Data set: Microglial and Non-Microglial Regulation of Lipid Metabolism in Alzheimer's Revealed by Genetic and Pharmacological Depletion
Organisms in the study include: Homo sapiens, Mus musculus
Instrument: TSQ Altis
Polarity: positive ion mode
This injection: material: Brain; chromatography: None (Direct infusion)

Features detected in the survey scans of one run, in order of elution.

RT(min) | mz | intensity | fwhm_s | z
0.52 | 951.1 | 1.4e5 | 4 | -
0.53 | 875.4 | 2.6e5 | 27 | -
0.53 | 636.0 | 2.5e5 | 11 | -
0.53 | 917.3 | 2.1e5 | 5 | -
0.53 | 660.7 | 1.9e5 | 4 | -
0.53 | 997.6 | 1.4e5 | 7 | -
0.53 | 937.8 | 1.3e5 | 6 | -
0.54 | 718.9 | 2.7e5 | 4 | -
0.54 | 625.9 | 1.6e5 | 3 | -
0.54 | 926.8 | 1.3e5 | 8 | -
0.54 | 882.9 | 2.6e5 | 5 | -
0.54 | 510.7 | 2.5e5 | 4 | -
0.54 | 915.1 | 1.9e5 | 4 | -
0.54 | 981.6 | 1.9e5 | 14 | -
0.54 | 956.9 | 1.7e5 | 3 | -
0.54 | 989.5 | 1.7e5 | 17 | -
0.55 | 618.9 | 2.6e5 | 11 | -
0.55 | 613.9 | 2.5e5 | 6 | -
0.55 | 904.8 | 2.0e5 | 5 | -
0.55 | 993.5 | 1.8e5 | 7 | 1
0.56 | 521.9 | 1.9e5 | 4 | -
0.56 | 960.8 | 1.8e5 | 4 | -
0.56 | 982.0 | 1.6e5 | 8 | -
0.57 | 624.6 | 2.3e5 | 11 | -
0.58 | 870.2 | 2.5e5 | 5 | -
0.58 | 961.7 | 2.4e5 | 6 | -
0.58 | 662.8 | 2.2e5 | 4 | -
0.58 | 504.5 | 2.1e5 | 6 | -
0.58 | 656.8 | 1.9e5 | 6 | -
0.58 | 570.0 | 1.8e5 | 3 | -
0.59 | 568.2 | 2.7e5 | 11 | -
0.59 | 525.5 | 2.1e5 | 6 | -
0.59 | 918.1 | 1.7e5 | 6 | -
0.59 | 918.8 | 1.0e5 | 6 | -
0.59 | 592.4 | 2.6e5 | 6 | -
0.59 | 584.6 | 2.4e5 | 7 | -
0.59 | 650.7 | 2.4e5 | 7 | -
0.59 | 541.3 | 2.4e5 | 6 | -
0.59 | 518.5 | 2.1e5 | 4 | -
0.59 | 968.8 | 1.8e5 | 8 | -
0.59 | 949.0 | 1.6e5 | 3 | -
0.59 | 959.3 | 1.6e5 | 13 | -
0.60 | 654.0 | 2.6e5 | 4 | -
0.60 | 672.7 | 2.6e5 | 3 | -
0.60 | 625.7 | 1.9e5 | 3 | -
0.60 | 900.0 | 1.9e5 | 3 | 1
0.60 | 928.2 | 1.9e5 | 4 | 1
0.60 | 919.1 | 1.7e5 | 6 | -
0.61 | 636.9 | 2.7e5 | 6 | -
0.61 | 568.6 | 2.5e5 | 7 | -
0.61 | 529.7 | 2.3e5 | 3 | -
0.61 | 626.4 | 2.2e5 | 15 | -
0.61 | 966.3 | 1.3e5 | 6 | -
0.62 | 610.7 | 2.7e5 | 25 | -
0.62 | 942.7 | 2.1e5 | 5 | -
0.62 | 716.9 | 2.1e5 | 9 | -
0.62 | 987.9 | 1.8e5 | 12 | -
0.63 | 657.7 | 2.6e5 | 3 | -
0.63 | 660.7 | 2.5e5 | 6 | -
0.63 | 624.1 | 2.5e5 | 18 | -
0.63 | 585.5 | 2.5e5 | 8 | -
0.63 | 665.2 | 2.4e5 | 18 | -
0.63 | 668.7 | 2.3e5 | 3 | -
0.63 | 975.5 | 2.0e5 | 15 | -
0.64 | 956.5 | 2.7e5 | 8 | -
0.64 | 659.7 | 2.7e5 | 6 | -
0.64 | 718.8 | 2.2e5 | 3 | -
0.64 | 500.3 | 2.6e5 | 57 | -
0.64 | 620.8 | 2.4e5 | 13 | -
0.64 | 623.1 | 2.4e5 | 6 | -
0.64 | 962.7 | 2.2e5 | 7 | -
0.64 | 545.8 | 2.2e5 | 9 | -
0.64 | 979.7 | 1.6e5 | 5 | -
0.65 | 619.6 | 2.4e5 | 10 | -
0.65 | 667.2 | 2.4e5 | 14 | -
0.65 | 501.6 | 2.1e5 | 5 | -
0.66 | 522.5 | 2.7e5 | 10 | -
0.66 | 626.1 | 2.0e5 | 3 | -
0.66 | 633.9 | 2.0e5 | 3 | -
0.66 | 880.1 | 1.8e5 | 8 | -
0.67 | 895.2 | 2.6e5 | 4 | -
0.67 | 936.1 | 2.4e5 | 7 | -
0.67 | 952.4 | 2.2e5 | 25 | -
0.67 | 962.2 | 2.1e5 | 9 | -
0.68 | 555.1 | 2.7e5 | 3 | -
0.68 | 916.3 | 2.7e5 | 10 | -
0.68 | 532.8 | 2.7e5 | 3 | -
0.68 | 650.2 | 2.6e5 | 20 | -
0.68 | 667.9 | 2.6e5 | 11 | -
0.68 | 922.9 | 1.7e5 | 3 | -
0.69 | 968.4 | 2.6e5 | 19 | 1
0.69 | 677.9 | 2.2e5 | 6 | -
0.69 | 967.1 | 2.0e5 | 9 | -
0.69 | 958.7 | 2.1e5 | 7 | -
0.69 | 984.9 | 1.2e5 | 7 | -
0.70 | 715.7 | 2.3e5 | 12 | -
0.70 | 640.2 | 1.9e5 | 3 | -
0.70 | 876.2 | 1.9e5 | 3 | -
0.70 | 917.8 | 1.7e5 | 5 | -
0.71 | 644.0 | 2.5e5 | 5 | -
0.71 | 622.7 | 2.4e5 | 4 | -
0.71 | 585.6 | 1.9e5 | 4 | -
0.71 | 889.8 | 1.7e5 | 9 | -
0.72 | 879.2 | 2.3e5 | 4 | -
0.72 | 883.0 | 2.0e5 | 4 | -
0.72 | 956.2 | 2.0e5 | 4 | -
0.72 | 927.3 | 1.8e5 | 16 | -
0.72 | 921.4 | 1.7e5 | 17 | -
0.72 | 995.3 | 1.2e5 | 14 | -
0.73 | 980.8 | 2.2e5 | 6 | -
0.74 | 664.9 | 2.6e5 | 7 | -
0.74 | 986.6 | 1.9e5 | 7 | -
0.74 | 935.1 | 1.8e5 | 5 | -
0.74 | 999.4 | 1.8e5 | 6 | -
0.74 | 943.2 | 1.8e5 | 3 | -
0.74 | 969.2 | 1.8e5 | 10 | -
0.75 | 655.9 | 2.7e5 | 9 | -
0.75 | 823.8 | 2.7e5 | 3 | -
0.75 | 887.3 | 2.4e5 | 5 | -
0.75 | 911.9 | 1.9e5 | 6 | -
0.75 | 875.0 | 1.7e5 | 7 | -
0.76 | 830.9 | 2.5e5 | 7 | -
0.76 | 708.0 | 2.1e5 | 7 | -
0.76 | 859.9 | 1.6e5 | 7 | -
0.76 | 901.0 | 1.4e5 | 4 | -
0.77 | 649.8 | 2.2e5 | 5 | -
0.77 | 923.9 | 2.2e5 | 6 | -
0.77 | 994.9 | 2.1e5 | 5 | -
0.77 | 671.9 | 1.9e5 | 8 | -
0.77 | 944.8 | 1.7e5 | 4 | -
0.77 | 990.2 | 1.6e5 | 10 | -
0.78 | 979.5 | 2.2e5 | 10 | -
0.78 | 899.1 | 2.1e5 | 3 | -
0.79 | 910.7 | 2.7e5 | 4 | -
0.79 | 751.0 | 2.7e5 | 5 | -
0.79 | 623.1 | 2.4e5 | 4 | -
0.79 | 993.5 | 1.9e5 | 11 | -
0.80 | 871.9 | 2.7e5 | 3 | -
0.80 | 940.7 | 2.6e5 | 14 | -
0.80 | 621.6 | 2.4e5 | 3 | -
0.81 | 712.0 | 2.6e5 | 5 | -
0.81 | 959.7 | 2.4e5 | 7 | -
0.81 | 990.6 | 2.3e5 | 11 | -
0.82 | 888.1 | 2.6e5 | 4 | -
0.82 | 949.5 | 2.5e5 | 9 | -
0.82 | 913.7 | 2.5e5 | 18 | -
0.82 | 967.4 | 2.0e5 | 6 | -
0.83 | 869.8 | 2.6e5 | 9 | -
0.83 | 976.5 | 2.5e5 | 22 | 1
0.83 | 926.4 | 2.5e5 | 17 | -
0.83 | 570.0 | 1.6e5 | 5 | -
0.84 | 970.5 | 2.5e5 | 5 | -
0.84 | 895.1 | 2.5e5 | 5 | -
0.84 | 603.0 | 2.4e5 | 9 | -
0.84 | 992.5 | 2.4e5 | 11 | -
0.84 | 623.9 | 2.3e5 | 6 | -
0.84 | 698.9 | 2.3e5 | 5 | -
0.84 | 896.9 | 2.2e5 | 5 | -
0.84 | 648.1 | 2.1e5 | 5 | -
0.85 | 911.4 | 2.7e5 | 296 | -
0.85 | 588.5 | 2.5e5 | 8 | -
0.85 | 973.5 | 2.5e5 | 18 | -
0.85 | 898.2 | 2.4e5 | 9 | -
0.86 | 995.5 | 2.6e5 | 260 | -
0.86 | 990.3 | 2.6e5 | 255 | -
0.86 | 960.1 | 2.5e5 | 4 | -
0.86 | 935.0 | 2.5e5 | 3 | -
0.86 | 925.1 | 2.4e5 | 7 | -
0.86 | 976.2 | 2.3e5 | 4 | -
0.86 | 978.4 | 2.3e5 | 12 | -
0.87 | 635.4 | 2.7e5 | 10 | -
0.87 | 925.6 | 2.3e5 | 4 | -
0.87 | 977.7 | 1.7e5 | 5 | -
0.88 | 505.5 | 2.7e5 | 7 | -
0.88 | 984.5 | 2.6e5 | 282 | -
0.88 | 873.2 | 2.5e5 | 4 | -
0.89 | 997.1 | 2.7e5 | 3 | 1
0.90 | 672.0 | 2.7e5 | 6 | -
0.90 | 950.9 | 2.5e5 | 3 | -
0.90 | 713.9 | 2.4e5 | 3 | -
0.90 | 857.2 | 2.7e5 | 8 | -
0.90 | 908.2 | 2.6e5 | 254 | -
0.90 | 582.0 | 2.5e5 | 16 | -
0.90 | 845.0 | 2.5e5 | 254 | -
0.90 | 989.2 | 2.3e5 | 8 | -
0.90 | 926.8 | 2.2e5 | 5 | -
0.91 | 919.3 | 2.7e5 | 6 | -
0.91 | 934.5 | 2.6e5 | 7 | -
0.91 | 875.9 | 2.6e5 | 10 | -
0.91 | 974.1 | 2.2e5 | 4 | -
0.91 | 963.1 | 2.1e5 | 5 | -
0.92 | 858.9 | 2.6e5 | 4 | -
0.92 | 959.1 | 2.5e5 | 249 | -
0.93 | 940.3 | 2.6e5 | 258 | -
0.93 | 974.6 | 2.6e5 | 260 | -
0.93 | 950.4 | 2.6e5 | 260 | -
0.93 | 971.2 | 2.5e5 | 249 | -
0.94 | 969.5 | 2.7e5 | 257 | -
0.94 | 976.7 | 2.6e5 | 254 | -
0.94 | 967.7 | 2.6e5 | 6 | -
